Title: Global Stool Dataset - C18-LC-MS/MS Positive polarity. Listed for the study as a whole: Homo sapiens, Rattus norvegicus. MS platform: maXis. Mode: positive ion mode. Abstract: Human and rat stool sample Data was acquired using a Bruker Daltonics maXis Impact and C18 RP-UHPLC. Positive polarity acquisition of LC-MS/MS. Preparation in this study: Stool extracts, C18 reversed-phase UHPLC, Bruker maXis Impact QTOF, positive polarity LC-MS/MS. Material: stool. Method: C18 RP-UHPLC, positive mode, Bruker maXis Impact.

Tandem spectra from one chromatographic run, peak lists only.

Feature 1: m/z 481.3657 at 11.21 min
<mz_values>481.369 397.311 165.092 149.096 479.347 297.183 463.345 451.354 461.417 166.091 319.260 191.114 452.367 189.164 199.177 213.169 478.572 131.085 137.099 463.385 169.884 265.086 299.248 451.401 108.057 313.245 347.188 311.734</mz_values>
<intensity_values>1.000 0.233 0.192 0.178 0.178 0.133 0.131 0.128 0.124 0.122 0.115 0.112 0.108 0.096 0.095 0.095 0.088 0.087 0.087 0.087 0.086 0.085 0.084 0.083 0.078 0.078 0.078 0.077</intensity_values>

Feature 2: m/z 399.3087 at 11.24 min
<mz_values>399.309 341.178 185.130 233.030 206.089 117.963 190.013 207.087 192.102 107.088 197.992 211.093 283.067 341.092 167.008 265.082 295.064 151.075 159.119 202.900 95.086 316.928 176.117 344.227 397.184 218.972 163.032 199.147</mz_values>
<intensity_values>1.000 0.146 0.114 0.114 0.112 0.111 0.108 0.108 0.105 0.103 0.103 0.102 0.102 0.100 0.099 0.099 0.099 0.097 0.097 0.097 0.096 0.096 0.094 0.094 0.093 0.091 0.090 0.090</intensity_values>

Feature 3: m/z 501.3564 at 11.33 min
<mz_values>501.356 499.346 206.158 482.328 207.098 137.069 423.074 463.310 142.170 278.136 252.125 494.788 100.044 158.061 141.052 337.164 185.980 139.141 209.137 221.046 161.097 181.149 217.164 355.264 481.338 203.184 294.826 138.095</mz_values>
<intensity_values>1.000 0.164 0.110 0.101 0.084 0.083 0.082 0.077 0.076 0.075 0.073 0.073 0.072 0.071 0.069 0.069 0.064 0.063 0.062 0.062 0.061 0.061 0.061 0.061 0.061 0.060 0.060 0.060</intensity_values>

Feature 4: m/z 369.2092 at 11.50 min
<mz_values>369.207 327.233 216.986 234.995 253.006 177.053 200.971 151.038 164.067 217.994 117.034 248.136 145.036 288.056 124.085 126.958 295.714 233.996 111.099 283.145 323.241 86.992 201.016 217.073 168.040 214.134 179.004 335.950</mz_values>
<intensity_values>1.000 0.189 0.176 0.093 0.089 0.088 0.088 0.081 0.078 0.076 0.075 0.074 0.072 0.072 0.070 0.069 0.068 0.067 0.066 0.065 0.065 0.064 0.064 0.064 0.063 0.063 0.061 0.061</intensity_values>

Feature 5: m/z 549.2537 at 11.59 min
<mz_values>549.252 521.254 522.267 493.275 420.231 421.242 434.220 448.204 547.505 531.252 523.277 301.190 472.225 487.212 433.203 447.219 492.234 391.269 123.045 163.109 291.260 232.012 98.951 149.105 409.241 419.193 452.326 520.257</mz_values>
<intensity_values>1.000 0.435 0.187 0.153 0.089 0.074 0.070 0.070 0.069 0.066 0.065 0.063 0.062 0.059 0.058 0.056 0.054 0.054 0.052 0.050 0.050 0.049 0.048 0.048 0.048 0.048 0.048 0.048</intensity_values>

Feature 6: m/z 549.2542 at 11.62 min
<mz_values>549.254 521.263 522.266 421.237 472.237 493.264 450.243 449.230 494.257 461.201 331.249 149.078 475.220 279.252 448.225 479.291 263.209 163.144 293.210 219.143 324.100 289.184 423.268 546.924 257.245 295.065 387.273 546.487</mz_values>
<intensity_values>1.000 0.339 0.207 0.191 0.188 0.161 0.121 0.118 0.115 0.110 0.108 0.107 0.103 0.100 0.094 0.094 0.092 0.087 0.087 0.086 0.086 0.085 0.085 0.085 0.083 0.082 0.082 0.082</intensity_values>

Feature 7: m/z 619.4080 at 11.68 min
<mz_values>540.015 619.414 558.006 583.897 583.392 558.039 477.985 541.022 584.385 351.226 389.265 351.951 332.938 393.973 455.977 352.937 310.984 401.198 616.461 212.915 137.100 131.072 287.153 346.193 476.008 217.191 331.965 247.199</mz_values>
<intensity_values>1.000 0.937 0.660 0.536 0.514 0.467 0.401 0.370 0.326 0.279 0.279 0.271 0.265 0.260 0.215 0.213 0.204 0.204 0.204 0.202 0.199 0.193 0.193 0.191 0.191 0.188 0.188 0.185</intensity_values>

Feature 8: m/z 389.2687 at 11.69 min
<mz_values>389.267 149.020 166.996 207.016 170.990 185.017 189.114 120.082 317.181 142.982 179.012 180.997 214.105 217.032 313.098 159.000 167.067 168.110 197.018 247.082 361.269 142.009 262.997 314.147 161.003 168.993 205.009 153.002</mz_values>
<intensity_values>1.000 0.172 0.152 0.146 0.125 0.120 0.109 0.102 0.102 0.099 0.095 0.092 0.092 0.092 0.092 0.089 0.089 0.088 0.088 0.088 0.088 0.085 0.085 0.084 0.082 0.082 0.082 0.081</intensity_values>

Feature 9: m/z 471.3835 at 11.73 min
<mz_values>471.382 451.535 121.070 178.943 411.929 327.249 107.084 96.097 135.084 215.142 306.743 121.105 426.306 145.104 173.115 281.111 348.764 257.156 146.916 299.193 346.240 119.084 180.027 109.101 181.012 359.409 132.995 135.957</mz_values>
<intensity_values>1.000 0.097 0.089 0.082 0.081 0.078 0.077 0.073 0.073 0.073 0.073 0.072 0.071 0.070 0.069 0.069 0.067 0.066 0.064 0.064 0.064 0.063 0.063 0.062 0.062 0.062 0.061 0.061</intensity_values>

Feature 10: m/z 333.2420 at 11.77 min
<mz_values>333.244 109.067 153.979 206.005 159.808 159.000 252.988 208.133 331.047 152.948 308.120 331.212 273.141 187.115 97.973 204.183 242.120 135.112 261.182 250.912 317.205 219.862 295.147 176.160 264.821 137.139 147.136 252.963</mz_values>
<intensity_values>1.000 0.183 0.148 0.141 0.133 0.129 0.126 0.124 0.124 0.118 0.113 0.111 0.109 0.107 0.105 0.105 0.105 0.104 0.104 0.102 0.102 0.100 0.100 0.098 0.098 0.096 0.096 0.096</intensity_values>

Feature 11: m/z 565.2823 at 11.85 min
<mz_values>565.281 507.250 551.273 519.234 213.126 374.282 127.075 403.668 157.122 164.082 534.260 386.349 438.849 259.165 292.234 504.438 528.422 121.105 168.096 161.127 258.864 535.222 418.653 141.018 235.205 557.836 342.195 170.123</mz_values>
<intensity_values>1.000 0.104 0.063 0.061 0.056 0.054 0.051 0.051 0.047 0.047 0.047 0.046 0.046 0.045 0.044 0.044 0.044 0.043 0.043 0.042 0.042 0.042 0.042 0.041 0.040 0.040 0.040 0.039</intensity_values>

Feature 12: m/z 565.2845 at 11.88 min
<mz_values>565.284 534.245 507.250 506.268 533.256 277.229 440.308 353.121 534.376 212.152 321.660 162.133 563.476 177.164 149.023 199.015 403.119 537.256 249.173 303.244 266.282 312.327 284.994 321.251 140.910 212.074 540.089 265.112</mz_values>
<intensity_values>1.000 0.104 0.078 0.060 0.058 0.056 0.056 0.056 0.053 0.052 0.052 0.051 0.051 0.050 0.048 0.048 0.048 0.048 0.047 0.047 0.046 0.046 0.045 0.045 0.044 0.044 0.043 0.043</intensity_values>

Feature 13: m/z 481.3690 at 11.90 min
<mz_values>481.369 451.354 165.095 479.289 368.960 321.282 184.884 364.385 479.352 168.902 137.137 203.071 163.208 133.103 259.168 306.994 418.097 461.913 131.035 177.167 278.100 397.293 166.092 181.085 203.144 282.186 461.439 149.090</mz_values>
<intensity_values>1.000 0.156 0.111 0.103 0.096 0.088 0.084 0.084 0.084 0.082 0.081 0.079 0.076 0.075 0.075 0.075 0.075 0.075 0.074 0.074 0.073 0.073 0.071 0.071 0.071 0.071 0.071 0.070</intensity_values>

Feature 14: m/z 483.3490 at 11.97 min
<mz_values>483.345 481.368 453.375 454.381 263.176 131.954 152.039 107.088 463.192 128.069 169.021 272.851 335.022 307.140 365.046 163.144 320.136 155.007 233.222 376.193 215.133 343.270 460.125 195.036 233.143 249.048 161.128 199.073</mz_values>
<intensity_values>1.000 0.380 0.257 0.139 0.105 0.103 0.099 0.097 0.097 0.095 0.088 0.088 0.088 0.087 0.083 0.082 0.082 0.080 0.080 0.080 0.079 0.079 0.079 0.078 0.078 0.078 0.075 0.075</intensity_values>

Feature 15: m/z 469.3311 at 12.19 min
<mz_values>213.085 149.049 168.081 171.131 204.109 165.096 301.164 97.068 155.049 467.335 107.089 231.097 189.010 232.157 188.076 202.030 225.056 214.093 344.010 425.125 180.981 191.175 392.130 175.114 434.376 158.967 411.272 136.061</mz_values>
<intensity_values>1.000 0.470 0.420 0.414 0.409 0.403 0.392 0.387 0.387 0.387 0.376 0.376 0.370 0.370 0.365 0.365 0.365 0.359 0.354 0.354 0.343 0.343 0.337 0.326 0.326 0.321 0.321 0.315</intensity_values>

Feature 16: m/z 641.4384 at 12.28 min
<mz_values>641.436 582.250 583.253 638.322 447.295 394.092 393.086 233.177 327.227 389.254 639.312 470.113 619.412 505.331 526.184 147.114 581.260 621.431 313.193 634.059 239.043 388.752 338.021 102.066 207.113 273.209 395.094 594.291</mz_values>
<intensity_values>1.000 0.577 0.281 0.243 0.208 0.156 0.146 0.136 0.128 0.127 0.123 0.121 0.119 0.110 0.108 0.098 0.098 0.098 0.089 0.089 0.087 0.084 0.083 0.081 0.080 0.079 0.079 0.079</intensity_values>

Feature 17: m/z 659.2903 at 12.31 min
<mz_values>659.287 583.247 335.257 391.159 343.203 349.238 281.852 345.199 221.144 639.332 314.284 549.842 300.119 312.113 163.042 234.105 349.280 563.395 208.063 402.188 504.282 388.882 392.201 596.376 523.299 479.299 139.015 195.142</mz_values>
<intensity_values>1.000 0.121 0.109 0.081 0.064 0.062 0.055 0.055 0.048 0.047 0.047 0.047 0.045 0.045 0.045 0.045 0.045 0.045 0.044 0.044 0.044 0.043 0.042 0.042 0.042 0.041 0.040 0.040</intensity_values>

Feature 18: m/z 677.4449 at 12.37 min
<mz_values>677.454 641.437 641.939 175.132 581.257 335.259 117.090 642.435 640.321 640.417 465.942 577.403 395.104 440.107 447.297 140.069 147.119 359.740 637.292 535.265 577.343 257.185 385.218 233.109 505.426 674.478 131.070 342.360</mz_values>
<intensity_values>1.000 0.539 0.461 0.293 0.232 0.220 0.190 0.187 0.170 0.154 0.151 0.134 0.132 0.127 0.127 0.125 0.125 0.125 0.125 0.120 0.118 0.117 0.117 0.115 0.115 0.115 0.113 0.113</intensity_values>

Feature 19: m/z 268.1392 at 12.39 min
<mz_values>195.092 238.130 216.105 202.100 203.111 209.106 188.083 223.104 194.084 196.100 239.132 182.086 205.127 217.118 204.117 189.095 201.092 224.124 190.103 210.115 230.116 231.124 225.138 181.085 233.874 236.129 237.124 207.099</mz_values>
<intensity_values>1.000 0.892 0.884 0.778 0.731 0.604 0.469 0.438 0.378 0.364 0.364 0.330 0.321 0.319 0.315 0.311 0.250 0.250 0.247 0.247 0.241 0.235 0.230 0.224 0.207 0.207 0.203 0.197</intensity_values>

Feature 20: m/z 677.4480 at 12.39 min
<mz_values>677.445 641.937 641.437 642.431 537.271 581.242 535.270 536.270 642.921 403.235 558.244 251.157 131.087 461.268 363.315 393.260 127.110 637.306 333.169 555.261 618.380 165.085 117.091 393.078 221.033 603.313 626.170 242.055</mz_values>
<intensity_values>1.000 0.659 0.648 0.308 0.252 0.230 0.226 0.195 0.188 0.186 0.179 0.173 0.170 0.170 0.168 0.161 0.159 0.159 0.157 0.150 0.150 0.148 0.146 0.146 0.144 0.144 0.144 0.142</intensity_values>

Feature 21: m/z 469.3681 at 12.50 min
<mz_values>469.368 452.347 467.273 208.084 221.054 336.220 159.017 240.132 195.020 369.187 378.173 187.001 230.033 257.143 281.028 178.157 242.201 167.042 135.119 189.176 427.213 153.085 243.055 332.752 151.002 197.076 257.188 267.217</mz_values>
<intensity_values>1.000 0.130 0.130 0.128 0.127 0.118 0.112 0.107 0.102 0.102 0.102 0.100 0.100 0.100 0.100 0.099 0.099 0.097 0.095 0.095 0.095 0.094 0.094 0.092 0.090 0.090 0.090 0.089</intensity_values>

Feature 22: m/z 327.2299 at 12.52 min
<mz_values>327.234 230.869 233.892 238.874 111.120 218.887 125.075 256.894 143.084 179.004 124.085 102.090 124.103 221.870 235.893 271.209 117.071 199.029 261.882 107.088 159.075 268.166 178.072 141.044 324.170 164.985 171.117 207.121</mz_values>
<intensity_values>1.000 0.195 0.193 0.159 0.155 0.153 0.146 0.144 0.138 0.138 0.136 0.134 0.132 0.132 0.130 0.130 0.127 0.123 0.119 0.115 0.115 0.113 0.110 0.108 0.108 0.106 0.106 0.106</intensity_values>

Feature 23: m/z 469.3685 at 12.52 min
<mz_values>469.364 173.099 175.127 401.351 273.192 258.100 140.068 324.311 389.250 166.054 168.041 467.251 211.111 228.931 217.155 311.183 257.153 427.279 206.124 352.240 128.959 201.157 276.805 422.260 295.997 162.907 180.887 271.209</mz_values>
<intensity_values>1.000 0.207 0.155 0.155 0.153 0.149 0.146 0.146 0.138 0.136 0.136 0.136 0.134 0.134 0.132 0.130 0.128 0.125 0.123 0.123 0.121 0.121 0.121 0.121 0.119 0.117 0.117 0.117</intensity_values>

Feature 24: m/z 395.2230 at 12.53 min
<mz_values>189.007 170.994 174.991 184.987 158.997 173.010 116.972 116.981 313.171 203.028 367.199 126.966 349.188 156.981 185.009 177.002 331.181 181.052 191.003 155.023 209.080 140.984 169.048 201.021 176.985 171.997 145.015 160.989</mz_values>
<intensity_values>1.000 0.792 0.680 0.594 0.572 0.514 0.439 0.437 0.411 0.397 0.395 0.382 0.382 0.344 0.338 0.331 0.316 0.311 0.309 0.307 0.307 0.292 0.292 0.287 0.278 0.271 0.267 0.267</intensity_values>

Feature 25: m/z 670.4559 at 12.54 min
<mz_values>670.464 505.342 117.092 447.290 389.252 387.242 313.212 371.240 157.125 668.475 255.117 301.972 219.049 164.919 602.724 664.069 605.978 318.251 419.244 430.214 158.962 331.224 421.739 436.342 461.854 363.210 387.214 319.251</mz_values>
<intensity_values>1.000 0.129 0.092 0.089 0.084 0.073 0.068 0.066 0.060 0.058 0.055 0.055 0.054 0.053 0.052 0.052 0.050 0.049 0.049 0.049 0.049 0.049 0.049 0.049 0.049 0.048 0.048 0.047</intensity_values>

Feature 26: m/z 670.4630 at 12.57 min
<mz_values>670.463 447.294 389.252 313.210 117.095 621.425 505.337 331.212 668.576 175.131 177.124 469.948 479.375 545.379 481.253 301.137 564.380 517.204 215.989 562.454 627.353 217.142 338.215 235.975 380.137 387.184 665.962 157.096</mz_values>
<intensity_values>1.000 0.063 0.062 0.056 0.055 0.049 0.044 0.041 0.041 0.040 0.038 0.036 0.033 0.033 0.032 0.031 0.030 0.029 0.028 0.028 0.028 0.027 0.027 0.027 0.027 0.027 0.027 0.026</intensity_values>

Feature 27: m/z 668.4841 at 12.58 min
<mz_values>157.107 389.250 621.421 505.340 390.257 665.680 175.140 463.095 506.336 233.176 563.385 277.224 447.294 289.148 292.018 108.089 331.283 633.622 363.182 331.005 347.182 564.387 186.126 346.190 481.344 283.253 333.287 191.982</mz_values>
<intensity_values>1.000 0.929 0.580 0.566 0.540 0.522 0.469 0.465 0.429 0.398 0.381 0.350 0.345 0.336 0.336 0.327 0.323 0.319 0.301 0.296 0.296 0.296 0.288 0.288 0.288 0.283 0.283 0.279</intensity_values>

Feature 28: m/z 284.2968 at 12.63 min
<mz_values>284.298 192.878 135.115 233.905 115.962 228.891 116.106 235.900 217.891 116.975 200.888 168.100 113.103 185.133 95.052 129.077 161.105 210.884 128.104 182.896 269.218 78.880 134.006 137.113 107.088 117.069 203.088 226.116</mz_values>
<intensity_values>1.000 0.231 0.218 0.212 0.202 0.179 0.157 0.149 0.138 0.130 0.123 0.120 0.119 0.119 0.110 0.108 0.108 0.105 0.102 0.102 0.100 0.098 0.098 0.097 0.095 0.095 0.095 0.095</intensity_values>

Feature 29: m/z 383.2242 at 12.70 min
<mz_values>383.225 149.131 322.316 303.302 121.063 228.038 215.069 328.815 338.341 206.067 227.174 237.193 122.948 129.110 285.259 111.036 175.129 116.965 155.996 159.014 251.198 109.101 111.118 97.101 321.319 93.070 125.104 196.168</mz_values>
<intensity_values>1.000 0.159 0.143 0.126 0.121 0.117 0.112 0.110 0.107 0.104 0.104 0.103 0.101 0.098 0.098 0.096 0.096 0.095 0.095 0.095 0.095 0.093 0.093 0.092 0.092 0.090 0.090 0.090</intensity_values>

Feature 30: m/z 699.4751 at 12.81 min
<mz_values>699.477 389.256 117.091 685.377 175.132 694.472 447.275 561.372 447.309 181.132 505.307 186.122 157.108 603.466 372.671 158.093 199.089 227.150 575.716 389.107 697.406 410.476 621.410 344.218 390.259 176.137 331.208 165.094</mz_values>
<intensity_values>1.000 0.097 0.088 0.075 0.072 0.069 0.066 0.066 0.063 0.059 0.059 0.058 0.056 0.056 0.056 0.055 0.055 0.055 0.055 0.053 0.053 0.052 0.052 0.051 0.050 0.049 0.048 0.048</intensity_values>

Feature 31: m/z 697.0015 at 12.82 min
<mz_values>215.147 447.292 157.101 621.426 389.254 186.121 117.091 233.180 371.236 564.374 313.196 108.086 505.331 367.261 157.973 682.040 448.302 265.159 563.380 115.092 157.079 515.826 437.278 175.133 176.127 504.373 466.794 540.413</mz_values>
<intensity_values>1.000 0.867 0.688 0.688 0.670 0.642 0.607 0.595 0.595 0.566 0.555 0.543 0.480 0.474 0.468 0.468 0.451 0.439 0.416 0.410 0.410 0.410 0.405 0.393 0.393 0.393 0.387 0.387</intensity_values>

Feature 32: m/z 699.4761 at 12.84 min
<mz_values>699.478 563.367 621.422 389.250 447.297 447.280 505.335 691.929 157.101 117.092 371.248 488.325 448.285 506.340 679.456 206.146 695.840 175.134 479.357 621.481 143.005 376.981 697.509 492.264 619.476 503.341 108.086 187.109</mz_values>
<intensity_values>1.000 0.078 0.061 0.057 0.053 0.050 0.050 0.042 0.041 0.039 0.034 0.032 0.032 0.031 0.030 0.029 0.029 0.028 0.027 0.027 0.026 0.026 0.026 0.026 0.026 0.025 0.025 0.025</intensity_values>

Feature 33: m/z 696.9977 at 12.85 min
<mz_values>447.290 389.253 157.102 186.126 117.091 563.363 505.334 331.210 679.443 165.089 175.132 234.180 621.422 233.172 157.122 681.471 429.282 313.195 622.434 390.251 503.319 680.538 310.236 619.377 207.802 115.071 694.612 206.135</mz_values>
<intensity_values>1.000 0.756 0.661 0.557 0.530 0.467 0.440 0.430 0.377 0.332 0.323 0.323 0.323 0.308 0.292 0.292 0.281 0.271 0.247 0.239 0.239 0.223 0.218 0.215 0.212 0.210 0.204 0.196</intensity_values>

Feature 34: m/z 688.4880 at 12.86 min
<mz_values>389.251 447.291 117.092 621.420 331.206 505.332 563.379 233.176 175.132 679.461 622.424 157.108 186.124 564.379 234.181 680.461 313.199 448.293 115.074 503.316 371.239 429.282 291.222 465.356 661.470 561.359 197.109 273.172</mz_values>
<intensity_values>1.000 0.880 0.765 0.736 0.703 0.689 0.573 0.562 0.522 0.512 0.410 0.401 0.383 0.284 0.254 0.248 0.243 0.205 0.195 0.194 0.184 0.182 0.163 0.163 0.161 0.158 0.156 0.154</intensity_values>

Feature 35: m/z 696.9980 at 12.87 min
<mz_values>389.253 117.091 186.121 331.210 447.294 175.133 505.335 563.377 157.101 390.254 313.199 215.165 233.176 679.462 157.130 621.416 291.211 694.610 503.335 561.354 165.090 332.207 193.108 622.421 429.289 396.090 563.482 445.278</mz_values>
<intensity_values>1.000 0.688 0.577 0.565 0.561 0.548 0.464 0.445 0.413 0.381 0.318 0.312 0.293 0.287 0.253 0.251 0.227 0.215 0.213 0.206 0.194 0.186 0.182 0.178 0.170 0.160 0.158 0.156</intensity_values>

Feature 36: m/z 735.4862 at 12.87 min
<mz_values>735.482 699.477 699.975 157.103 164.094 131.068 409.216 577.367 186.119 447.296 700.492 157.129 385.231 146.093 235.164 296.876 155.070 519.306 690.116 278.145 461.492 255.160 461.273 517.122 700.951 117.094 444.239 274.178</mz_values>
<intensity_values>1.000 0.465 0.276 0.198 0.173 0.161 0.160 0.134 0.129 0.125 0.121 0.112 0.112 0.110 0.110 0.110 0.108 0.108 0.108 0.106 0.102 0.100 0.100 0.099 0.099 0.097 0.097 0.096</intensity_values>

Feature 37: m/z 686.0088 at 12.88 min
<mz_values>447.291 117.092 389.248 331.209 621.413 563.383 505.331 233.172 313.195 175.136 186.116 157.121 679.462 545.359 619.404 622.421 371.237 115.074 506.347 503.325 177.112 448.299 215.148 118.089 176.135 561.367 255.155 291.219</mz_values>
<intensity_values>1.000 0.947 0.897 0.806 0.697 0.663 0.582 0.446 0.441 0.439 0.422 0.420 0.388 0.380 0.377 0.360 0.345 0.339 0.292 0.279 0.262 0.260 0.245 0.243 0.243 0.232 0.222 0.209</intensity_values>

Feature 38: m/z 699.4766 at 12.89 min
<mz_values>699.477 389.252 175.134 447.293 505.331 679.459 117.090 563.369 621.413 448.298 157.101 313.201 233.175 390.250 331.211 445.272 506.343 561.361 215.143 622.416 371.241 429.274 564.373 173.119 255.159 197.113 562.366 503.334</mz_values>
<intensity_values>1.000 0.080 0.060 0.053 0.052 0.042 0.032 0.029 0.028 0.027 0.025 0.025 0.025 0.023 0.022 0.022 0.020 0.019 0.019 0.019 0.017 0.016 0.015 0.015 0.013 0.013 0.013 0.012</intensity_values>

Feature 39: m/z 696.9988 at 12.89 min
<mz_values>447.292 389.248 505.335 117.090 621.421 563.376 157.105 186.123 233.175 215.147 331.209 175.130 176.138 679.453 313.193 371.243 447.365 622.431 546.376 506.337 445.304 390.250 448.289 99.079 619.409 332.215 545.370 680.472</mz_values>
<intensity_values>1.000 0.874 0.833 0.796 0.771 0.543 0.506 0.491 0.470 0.455 0.408 0.393 0.345 0.341 0.333 0.296 0.283 0.271 0.260 0.253 0.249 0.245 0.242 0.240 0.238 0.225 0.225 0.221</intensity_values>

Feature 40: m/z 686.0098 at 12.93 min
<mz_values>389.249 117.093 175.131 621.420 447.291 679.455 505.336 563.368 233.174 448.299 157.122 331.210 619.414 313.200 503.324 564.379 97.067 371.237 390.262 108.085 506.333 157.102 445.277 387.244 186.125 603.404 429.274 137.110</mz_values>
<intensity_values>1.000 0.836 0.784 0.692 0.648 0.562 0.516 0.507 0.378 0.376 0.318 0.295 0.289 0.287 0.285 0.281 0.272 0.272 0.272 0.264 0.262 0.258 0.256 0.250 0.243 0.237 0.233 0.231</intensity_values>

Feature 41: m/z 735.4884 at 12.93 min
<mz_values>735.484 699.474 699.962 461.256 373.219 439.216 175.132 319.175 389.243 211.786 173.090 733.446 700.969 115.078 506.334 265.184 346.186 233.183 193.110 257.119 313.144 232.983 285.123 197.117 264.182 282.307 418.113 428.740</mz_values>
<intensity_values>1.000 0.508 0.335 0.180 0.150 0.148 0.145 0.145 0.145 0.138 0.136 0.134 0.133 0.129 0.129 0.127 0.124 0.122 0.119 0.119 0.117 0.115 0.115 0.113 0.112 0.112 0.112 0.110</intensity_values>

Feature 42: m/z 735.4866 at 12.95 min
<mz_values>735.483 699.955 447.297 699.469 700.473 700.505 700.006 314.211 505.324 186.129 666.867 157.104 185.096 700.983 680.463 701.021 204.150 271.885 438.283 539.294 284.838 415.172 307.110 732.806 118.090 345.203 698.662 481.216</mz_values>
<intensity_values>1.000 0.327 0.265 0.210 0.202 0.202 0.197 0.189 0.173 0.148 0.140 0.138 0.138 0.138 0.136 0.134 0.130 0.126 0.126 0.126 0.125 0.125 0.123 0.123 0.121 0.121 0.121 0.119</intensity_values>

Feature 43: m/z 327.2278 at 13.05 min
<mz_values>327.228 215.899 220.868 233.894 228.899 263.888 221.864 282.895 230.859 232.852 166.158 96.003 126.972 238.883 280.140 66.031 117.094 233.138 264.903 145.020 247.862 192.867 261.901 253.186 285.281 146.966 161.058 243.152</mz_values>
<intensity_values>1.000 0.187 0.174 0.172 0.167 0.150 0.141 0.141 0.134 0.134 0.125 0.121 0.120 0.120 0.118 0.114 0.114 0.114 0.114 0.111 0.111 0.107 0.107 0.104 0.104 0.102 0.102 0.102</intensity_values>

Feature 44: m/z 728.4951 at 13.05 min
<mz_values>728.502 679.463 313.206 234.070 233.180 385.238 299.250 157.124 381.300 661.448 108.081 215.143 186.122 321.879 313.971 358.306 140.065 341.160 353.185 284.821 499.296 681.452 175.136 313.148 331.210 375.207 311.285 337.202</mz_values>
<intensity_values>1.000 0.123 0.087 0.083 0.078 0.077 0.076 0.074 0.073 0.071 0.070 0.070 0.068 0.068 0.067 0.067 0.066 0.066 0.066 0.064 0.064 0.064 0.063 0.062 0.062 0.062 0.061 0.061</intensity_values>

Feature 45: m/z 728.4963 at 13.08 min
<mz_values>728.492 447.288 505.330 563.367 622.430 175.134 390.262 506.340 212.136 448.296 724.419 314.204 721.074 160.080 424.261 428.258 255.183 134.982 244.164 294.141 564.387 145.167 685.641 188.099 300.096 371.248 180.106 329.087</mz_values>
<intensity_values>1.000 0.124 0.110 0.101 0.070 0.064 0.060 0.055 0.051 0.051 0.049 0.048 0.048 0.047 0.047 0.047 0.046 0.045 0.045 0.044 0.044 0.043 0.043 0.042 0.042 0.042 0.042 0.042</intensity_values>

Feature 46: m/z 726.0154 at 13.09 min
<mz_values>447.290 157.102 505.335 564.367 331.206 175.131 244.163 186.122 506.329 390.260 389.251 503.331 115.074 680.468 108.085 233.174 621.406 619.415 116.894 117.090 313.198 531.994 563.370 166.081 189.128 679.469 215.169 445.287</mz_values>
<intensity_values>1.000 0.743 0.651 0.562 0.505 0.470 0.389 0.368 0.368 0.333 0.324 0.313 0.286 0.284 0.262 0.254 0.254 0.251 0.222 0.219 0.219 0.219 0.219 0.211 0.205 0.203 0.200 0.200</intensity_values>

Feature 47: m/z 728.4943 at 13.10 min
<mz_values>728.496 447.295 117.089 389.238 563.382 448.297 505.333 157.099 621.413 680.461 215.145 679.463 564.377 186.126 487.328 175.130 371.239 158.124 506.328 503.329 396.750 429.291 622.430 389.296 641.473 255.157 706.158 151.062</mz_values>
<intensity_values>1.000 0.055 0.047 0.042 0.040 0.039 0.035 0.034 0.034 0.031 0.031 0.031 0.029 0.027 0.025 0.024 0.022 0.022 0.022 0.021 0.020 0.018 0.018 0.018 0.018 0.017 0.017 0.016</intensity_values>

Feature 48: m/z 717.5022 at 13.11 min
<mz_values>117.089 175.131 389.245 313.193 505.334 447.287 563.374 621.417 679.465 186.121 487.325 233.171 448.297 506.338 331.209 503.327 157.099 390.255 371.236 206.137 291.211 367.276 255.157 564.367 332.213 561.365 387.223 620.385</mz_values>
<intensity_values>1.000 0.896 0.757 0.684 0.584 0.553 0.482 0.425 0.351 0.331 0.308 0.283 0.271 0.240 0.236 0.232 0.225 0.206 0.198 0.188 0.182 0.182 0.176 0.174 0.168 0.165 0.153 0.149</intensity_values>

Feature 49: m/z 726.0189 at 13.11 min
<mz_values>175.130 563.375 233.175 157.101 505.331 447.290 186.122 331.202 117.090 157.118 215.142 621.420 564.383 244.161 679.456 680.463 206.140 487.306 371.235 506.338 108.085 562.356 115.073 389.251 390.248 166.124 313.197 503.319</mz_values>
<intensity_values>1.000 0.803 0.764 0.709 0.679 0.672 0.590 0.505 0.477 0.440 0.429 0.421 0.401 0.375 0.356 0.323 0.319 0.317 0.299 0.289 0.286 0.280 0.278 0.254 0.241 0.236 0.234 0.217</intensity_values>

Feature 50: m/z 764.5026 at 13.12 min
<mz_values>764.507 728.499 728.989 729.493 175.133 505.330 519.314 119.094 750.817 389.254 471.326 131.067 403.242 255.146 326.887 691.357 693.444 186.121 350.180 675.740 730.499 143.824 146.092 131.084 157.100 177.110 378.866 719.516</mz_values>
<intensity_values>1.000 0.605 0.328 0.287 0.191 0.174 0.159 0.144 0.143 0.138 0.131 0.126 0.126 0.124 0.124 0.116 0.116 0.113 0.111 0.111 0.111 0.109 0.108 0.106 0.104 0.104 0.104 0.104</intensity_values>

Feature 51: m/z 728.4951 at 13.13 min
<mz_values>728.493 447.290 175.131 505.334 621.413 117.088 389.247 563.369 331.209 679.461 313.197 506.343 564.377 390.250 503.320 448.299 449.300 244.162 622.408 186.122 371.237 215.137 429.275 157.101 680.459 177.116 255.154 197.116</mz_values>
<intensity_values>1.000 0.095 0.068 0.058 0.053 0.049 0.049 0.048 0.031 0.030 0.028 0.027 0.027 0.025 0.021 0.020 0.020 0.019 0.018 0.018 0.016 0.016 0.016 0.015 0.015 0.014 0.014 0.014</intensity_values>
